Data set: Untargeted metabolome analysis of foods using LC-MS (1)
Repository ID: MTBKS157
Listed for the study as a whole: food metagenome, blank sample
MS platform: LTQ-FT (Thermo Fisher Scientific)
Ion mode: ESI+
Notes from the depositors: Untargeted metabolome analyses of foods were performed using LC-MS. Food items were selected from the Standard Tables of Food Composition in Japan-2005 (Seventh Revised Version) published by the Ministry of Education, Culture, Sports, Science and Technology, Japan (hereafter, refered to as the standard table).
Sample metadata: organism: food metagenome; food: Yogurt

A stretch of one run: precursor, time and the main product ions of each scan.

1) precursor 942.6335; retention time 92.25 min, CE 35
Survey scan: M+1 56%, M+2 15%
dominant [50-100%]	925.387
minor [5-20%]	334.991 352.995 467.362 556.947 881.409
trace [0-5%]	291.280 359.385 363.400 397.144 485.124 491.149 557.551 580.818 710.924 793.223 799.168 907.760

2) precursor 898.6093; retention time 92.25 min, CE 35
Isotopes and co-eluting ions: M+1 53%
dominant [50-100%]	882.228
minor [5-20%]	442.684 557.662 662.306 753.273 793.402 880.859 885.616
trace [0-5%]	265.045 277.257 292.168 309.154 339.075 441.028 569.717 616.913 706.338 726.381 833.321 838.360 840.387 858.192

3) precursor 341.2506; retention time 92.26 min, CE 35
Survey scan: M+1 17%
dominant [50-100%]	323.352
minor [5-20%]	173.049
trace [0-5%]	142.972 149.078 157.128 187.236 211.120 247.168 295.189 305.280

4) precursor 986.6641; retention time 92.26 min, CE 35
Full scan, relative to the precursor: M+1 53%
dominant [50-100%]	969.294
major [20-50%]	617.499 652.691 671.947 881.652 932.909
minor [5-20%]	512.886 603.111 887.089 921.724

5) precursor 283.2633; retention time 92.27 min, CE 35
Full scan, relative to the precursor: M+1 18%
dominant [50-100%]	265.196
major [20-50%]	134.916 247.292
minor [5-20%]	82.968 109.099 148.999 150.976 183.010 225.152
trace [0-5%]	80.987 95.051 111.000 120.988 123.933 140.921 210.975 223.199 248.191 255.209

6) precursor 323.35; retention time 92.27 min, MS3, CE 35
dominant [50-100%]	169.046 305.284
major [20-50%]	183.140 247.343 295.292
minor [5-20%]	102.973 130.967 133.158 135.097 140.908 155.073 157.153 167.051 181.160 223.081 245.063 287.023
trace [0-5%]	106.779 111.141 151.178 211.145 241.436

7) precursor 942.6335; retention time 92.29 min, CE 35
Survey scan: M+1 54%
dominant [50-100%]	925.460
minor [5-20%]	661.412 799.312 881.183 881.940 895.740
trace [0-5%]	279.142 309.210 334.940 397.248 441.118 485.489 510.810 529.341 555.792 573.254 579.517 687.222 924.228

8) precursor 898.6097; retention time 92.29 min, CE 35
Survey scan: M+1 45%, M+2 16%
dominant [50-100%]	344.968 882.506
major [20-50%]	485.072 671.227 732.277
minor [5-20%]	618.186 881.207

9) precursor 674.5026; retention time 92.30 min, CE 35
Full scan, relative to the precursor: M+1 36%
dominant [50-100%]	657.109
major [20-50%]	499.294
minor [5-20%]	353.015 397.063 418.192 441.341 459.304 593.044 613.654 630.347
trace [0-5%]	221.027 242.757 262.751 308.813 375.193 557.275 624.516 629.613 639.080 642.453 643.064 657.947

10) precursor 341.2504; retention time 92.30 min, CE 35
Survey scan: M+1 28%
dominant [50-100%]	323.336
minor [5-20%]	173.131 295.306
trace [0-5%]	142.956 169.067 183.199 187.041 211.055 281.239 299.340 305.164

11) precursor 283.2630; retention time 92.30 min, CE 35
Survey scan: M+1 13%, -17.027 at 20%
dominant [50-100%]	265.247
major [20-50%]	225.061
minor [5-20%]	109.107 120.841 137.052 149.024 151.167 177.116 193.011 207.098 273.755
trace [0-5%]	82.865 125.094 163.173 181.054 182.939 187.217 224.129 239.212 242.104

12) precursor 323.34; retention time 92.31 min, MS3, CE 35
dominant [50-100%]	295.512
major [20-50%]	108.862 135.095 140.875 169.016 183.077 305.387
minor [5-20%]	151.282 153.105 161.006 172.932 189.359 204.862 245.242 247.239 267.030 279.386 281.004

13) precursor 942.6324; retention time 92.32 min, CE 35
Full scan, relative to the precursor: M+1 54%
dominant [50-100%]	925.395
minor [5-20%]	335.359 403.196 689.270
trace [0-5%]	291.051

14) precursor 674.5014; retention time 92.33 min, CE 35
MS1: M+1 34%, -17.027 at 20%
dominant [50-100%]	657.324
major [20-50%]	499.210
minor [5-20%]	265.158 353.081 441.422 459.216 517.293 638.236
trace [0-5%]	341.973 374.714 397.088 552.458 589.646 610.851 617.073

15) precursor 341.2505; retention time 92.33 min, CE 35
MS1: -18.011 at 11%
dominant [50-100%]	323.232
minor [5-20%]	125.165 246.154
trace [0-5%]	146.969 167.061 169.011 172.961 263.111

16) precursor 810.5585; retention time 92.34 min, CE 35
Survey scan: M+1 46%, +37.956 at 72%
dominant [50-100%]	793.069 793.681
major [20-50%]	485.225 495.655 792.128

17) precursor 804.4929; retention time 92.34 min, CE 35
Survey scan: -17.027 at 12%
dominant [50-100%]	787.393
major [20-50%]	401.184 743.623
minor [5-20%]	313.082 353.181 373.292 419.090 534.237 567.561 579.290 637.254 683.103 769.812
trace [0-5%]	527.841 593.490 606.139

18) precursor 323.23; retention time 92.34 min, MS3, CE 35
dominant [50-100%]	305.205
major [20-50%]	142.952 156.879 167.268 183.151 247.266 251.420 295.276
minor [5-20%]	130.945 144.830 168.999 202.794 235.312 259.089 263.342 265.381 285.392
trace [0-5%]	303.576

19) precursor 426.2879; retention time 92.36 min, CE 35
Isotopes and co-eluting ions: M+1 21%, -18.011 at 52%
dominant [50-100%]	408.171
major [20-50%]	407.476 409.014
minor [5-20%]	141.155 160.995 212.179 230.057 281.344 298.228 308.359 341.184 357.193 380.865 390.088 391.046 399.448 405.909
trace [0-5%]	148.853 179.141 395.200

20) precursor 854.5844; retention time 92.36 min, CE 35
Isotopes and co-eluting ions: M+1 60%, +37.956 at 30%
dominant [50-100%]	837.464
major [20-50%]	335.038 820.624
minor [5-20%]	245.020 667.544 732.940 749.874 794.564

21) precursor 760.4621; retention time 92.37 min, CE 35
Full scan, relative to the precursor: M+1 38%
dominant [50-100%]	743.559
major [20-50%]	639.270
minor [5-20%]	249.313 315.136 507.605 508.280 567.308 742.489
trace [0-5%]	265.041 373.098 461.154 468.319 470.386 564.667 637.102 737.983

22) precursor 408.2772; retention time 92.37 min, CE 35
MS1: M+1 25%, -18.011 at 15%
dominant [50-100%]	390.455
major [20-50%]	286.688 305.282
minor [5-20%]	119.056 184.159 202.168 213.157 239.057 337.348 355.219 362.867 363.719 366.997 391.382
trace [0-5%]	147.015 246.119 312.315

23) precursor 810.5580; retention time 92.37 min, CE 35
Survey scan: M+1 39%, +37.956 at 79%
dominant [50-100%]	793.382
major [20-50%]	291.254
minor [5-20%]	297.002 379.084 705.306
trace [0-5%]	353.150 401.383 468.957

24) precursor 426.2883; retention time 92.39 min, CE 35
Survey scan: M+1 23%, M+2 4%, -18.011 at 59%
dominant [50-100%]	339.354 390.769 408.180 409.197
major [20-50%]	180.920 183.127 221.224 229.980 354.208
minor [5-20%]	128.882 131.129 166.955 257.041 266.083 271.725 274.050 350.066 372.880 377.396 385.255 394.197 398.323

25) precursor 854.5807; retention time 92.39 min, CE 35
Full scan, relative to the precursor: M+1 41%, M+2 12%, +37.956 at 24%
dominant [50-100%]	837.402
major [20-50%]	643.385 819.074 836.512
minor [5-20%]	397.411 485.209 513.618 555.007 711.245 780.176 793.381
trace [0-5%]	378.864 387.341 472.167 480.498 661.009

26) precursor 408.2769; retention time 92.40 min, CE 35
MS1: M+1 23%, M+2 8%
dominant [50-100%]	286.877 341.323 390.464 391.176
major [20-50%]	135.157 147.149 199.239 318.791 345.300 373.035 376.841 389.416
minor [5-20%]	188.966 221.132 281.220 330.090 339.072 343.126 348.308 358.664 359.280 362.276

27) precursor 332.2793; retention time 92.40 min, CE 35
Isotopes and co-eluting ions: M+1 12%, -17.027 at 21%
dominant [50-100%]	279.305 315.260
major [20-50%]	233.109 288.248

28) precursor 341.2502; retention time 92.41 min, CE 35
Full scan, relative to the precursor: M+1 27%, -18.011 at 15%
dominant [50-100%]	325.263
minor [5-20%]	174.867 301.184 307.194
trace [0-5%]	121.025 137.005 185.015 195.182 249.193 251.034 323.313

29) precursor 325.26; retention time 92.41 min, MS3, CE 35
dominant [50-100%]	307.079
major [20-50%]	130.805 185.125 247.216 249.329 265.478
minor [5-20%]	120.515 134.986 149.134 155.095 157.334 169.207 250.880 283.290
trace [0-5%]	151.331 218.742 259.297 279.406

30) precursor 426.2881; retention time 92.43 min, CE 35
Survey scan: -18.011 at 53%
dominant [50-100%]	408.213
major [20-50%]	336.256 382.139
minor [5-20%]	137.124 265.037 281.109 295.152 296.358 314.356 319.144 339.691 356.164 358.897 377.182 395.108 407.076 409.464
trace [0-5%]	245.187 257.274 304.153 327.104 385.440

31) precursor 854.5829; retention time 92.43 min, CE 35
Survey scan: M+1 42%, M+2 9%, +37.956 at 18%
dominant [50-100%]	837.394
minor [5-20%]	291.005 317.037 333.264 335.182 529.021 711.479 793.334 808.258
trace [0-5%]	297.079 396.957 462.841 473.229 483.842 508.319 510.980 520.330 685.575 687.077 733.522 749.299 801.511

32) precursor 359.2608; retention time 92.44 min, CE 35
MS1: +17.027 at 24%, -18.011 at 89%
dominant [50-100%]	341.256
major [20-50%]	251.278
minor [5-20%]	315.284
trace [0-5%]	120.985 135.059 190.791 247.265 264.785 323.345 328.015

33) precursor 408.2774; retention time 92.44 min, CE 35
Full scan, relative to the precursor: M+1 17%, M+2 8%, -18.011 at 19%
dominant [50-100%]	390.249 390.989
major [20-50%]	287.116 372.833
minor [5-20%]	147.070 181.058 202.806 213.118 224.998 229.221 248.930 264.969 272.914 314.214 319.149 341.367 343.237 354.918 359.079 362.071 363.824 380.722

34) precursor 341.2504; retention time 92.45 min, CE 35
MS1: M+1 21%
dominant [50-100%]	325.247
trace [0-5%]	175.102 247.184 298.203 301.205 315.382

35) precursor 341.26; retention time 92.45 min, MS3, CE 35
dominant [50-100%]	233.309 251.251 323.385
major [20-50%]	159.036 161.098 172.993 187.144 247.386
minor [5-20%]	106.915 111.063 121.003 135.066 145.012 149.124 201.096 215.294 245.185 285.059 291.671 299.363 324.294
trace [0-5%]	199.199

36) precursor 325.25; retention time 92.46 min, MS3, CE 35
dominant [50-100%]	247.387 307.316
major [20-50%]	95.050 105.153 106.900 135.277 160.905 249.170 271.358
minor [5-20%]	152.825 157.046 170.875 172.990 227.475 297.195 303.060

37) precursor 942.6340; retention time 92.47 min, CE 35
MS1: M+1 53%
dominant [50-100%]	926.533
major [20-50%]	925.574
minor [5-20%]	292.328 335.977 351.974 382.216 469.187 470.338 529.234 759.732 781.547 794.424 897.646
trace [0-5%]	290.860 309.968 617.349 699.976 750.287 774.492 856.160 882.452

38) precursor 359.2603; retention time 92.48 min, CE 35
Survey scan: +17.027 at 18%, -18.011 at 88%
dominant [50-100%]	341.341
major [20-50%]	251.304
trace [0-5%]	135.011 173.048 247.278 315.389

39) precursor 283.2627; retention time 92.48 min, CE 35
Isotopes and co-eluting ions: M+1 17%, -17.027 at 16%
dominant [50-100%]	265.285
major [20-50%]	224.993 247.289
minor [5-20%]	114.899 135.058 165.098
trace [0-5%]	89.085 93.016 94.925 100.851 120.831 137.045 151.114 163.130 166.844 169.139 191.220 241.980 248.239

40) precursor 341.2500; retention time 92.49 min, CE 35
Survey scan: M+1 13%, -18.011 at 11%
dominant [50-100%]	325.298
trace [0-5%]	136.890 163.150 175.060 248.786 307.333 308.262

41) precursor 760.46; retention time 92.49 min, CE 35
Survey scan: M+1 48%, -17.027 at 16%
dominant [50-100%]	743.489
major [20-50%]	251.286 373.263
minor [5-20%]	417.357 463.377 549.163 619.216 625.403 655.139 741.673
trace [0-5%]	258.067 401.215 604.266

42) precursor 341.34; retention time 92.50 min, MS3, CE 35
dominant [50-100%]	251.389 323.247
major [20-50%]	120.930 135.177 151.157 159.054 172.914 186.935 233.260 235.278
minor [5-20%]	137.072 171.360 189.190 209.238 245.518 247.576 271.208
trace [0-5%]	106.957 299.093

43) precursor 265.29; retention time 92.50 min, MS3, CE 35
dominant [50-100%]	95.135 247.203
major [20-50%]	135.150
minor [5-20%]	80.268 92.997 123.155 149.115 153.383 190.891 223.008 236.998

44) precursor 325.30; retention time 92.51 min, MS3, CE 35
dominant [50-100%]	97.615 135.088 237.158 269.428 307.344
major [20-50%]	130.949 247.221 303.158
minor [5-20%]	184.966

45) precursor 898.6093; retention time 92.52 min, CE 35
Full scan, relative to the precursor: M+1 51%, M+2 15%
dominant [50-100%]	881.385
trace [0-5%]	265.316 291.227 309.278 334.964 353.356 378.776 397.275 513.265 557.233 573.507 643.310 731.493 755.305 837.150

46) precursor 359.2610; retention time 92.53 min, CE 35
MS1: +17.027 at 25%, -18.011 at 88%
dominant [50-100%]	341.238
minor [5-20%]	122.902 233.076 253.109 265.142 285.051 323.255 342.037
trace [0-5%]	135.090 187.137 247.200 303.070 315.129

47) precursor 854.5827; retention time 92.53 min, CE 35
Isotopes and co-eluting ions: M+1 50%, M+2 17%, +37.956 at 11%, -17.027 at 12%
dominant [50-100%]	837.294 838.430
minor [5-20%]	441.432 459.215 573.294 734.806
trace [0-5%]	265.104 280.132 290.289 309.246 343.352 353.267 423.355 425.223 523.814 574.568 616.811 644.201 793.310 823.805 833.414

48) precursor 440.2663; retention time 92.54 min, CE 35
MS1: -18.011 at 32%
dominant [50-100%]	165.108 422.139
major [20-50%]	277.041 287.350 295.312 313.353 329.317 398.054 421.142
minor [5-20%]	113.003 137.119 189.202 206.833 208.980 299.688 312.187 331.183 357.176 386.760

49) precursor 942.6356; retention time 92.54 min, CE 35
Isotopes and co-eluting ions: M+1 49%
dominant [50-100%]	926.317
major [20-50%]	659.863 794.286
minor [5-20%]	299.253 624.624

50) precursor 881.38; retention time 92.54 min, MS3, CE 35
dominant [50-100%]	419.009 469.280 673.483

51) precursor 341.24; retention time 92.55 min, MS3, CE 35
dominant [50-100%]	233.132 251.260 323.324
major [20-50%]	159.040
minor [5-20%]	145.022 164.871

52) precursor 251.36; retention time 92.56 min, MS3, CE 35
dominant [50-100%]	92.805 121.009 208.996 233.156
major [20-50%]	80.145 96.924 98.773 109.294 148.873
minor [5-20%]	166.997

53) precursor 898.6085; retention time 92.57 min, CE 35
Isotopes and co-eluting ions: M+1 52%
dominant [50-100%]	881.475
minor [5-20%]	291.347 335.089 425.233 469.458 837.448 880.757
trace [0-5%]	264.948 299.222 317.207 387.253 397.362 441.306 529.346 555.574 599.361 617.242 642.936 667.652 678.951 755.374 793.647

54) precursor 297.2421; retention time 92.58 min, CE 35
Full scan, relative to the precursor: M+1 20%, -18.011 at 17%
dominant [50-100%]	279.135
trace [0-5%]	138.975 197.162 221.138 237.177 255.311 279.889

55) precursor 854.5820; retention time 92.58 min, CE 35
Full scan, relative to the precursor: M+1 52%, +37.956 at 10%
dominant [50-100%]	837.375
major [20-50%]	838.466
minor [5-20%]	291.318 367.332 485.284 749.503
trace [0-5%]	309.197 333.841 398.127 507.304 555.036 661.138 711.602 713.004 750.432 756.804 793.366

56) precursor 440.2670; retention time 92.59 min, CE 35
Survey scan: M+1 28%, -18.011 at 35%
dominant [50-100%]	422.258
major [20-50%]	220.998 263.310 277.263 405.344
minor [5-20%]	149.030 155.050 171.179 178.966 190.993 202.953 207.006 249.310 261.947 366.340 381.069 386.987 398.872 402.383 403.199 408.345 423.162

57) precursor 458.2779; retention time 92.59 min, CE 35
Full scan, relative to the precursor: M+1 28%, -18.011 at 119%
dominant [50-100%]	386.741 427.142 439.990 449.722
major [20-50%]	251.985 408.992 423.290
minor [5-20%]	149.171 183.201 218.894 258.229 355.326 394.464 395.177 412.135 413.447 432.323 436.345 441.037
trace [0-5%]	296.218 307.306 422.134

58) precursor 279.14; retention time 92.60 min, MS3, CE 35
dominant [50-100%]	221.221 261.181
major [20-50%]	154.945 168.898 183.023 203.136 237.179
minor [5-20%]	105.104 106.890 109.107 120.964 137.123 151.320 159.092 161.072 165.058 172.987 175.211 177.083 233.135 243.353
trace [0-5%]	209.148

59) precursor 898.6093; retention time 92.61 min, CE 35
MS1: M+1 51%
dominant [50-100%]	881.334
minor [5-20%]	283.926 353.117 394.844 493.055 529.218 836.910
trace [0-5%]	306.941 317.341 335.187 386.898 485.206 595.383 863.603

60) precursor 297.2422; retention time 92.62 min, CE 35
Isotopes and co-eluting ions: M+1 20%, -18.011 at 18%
dominant [50-100%]	279.200
minor [5-20%]	221.264 238.853
trace [0-5%]	242.972 261.222
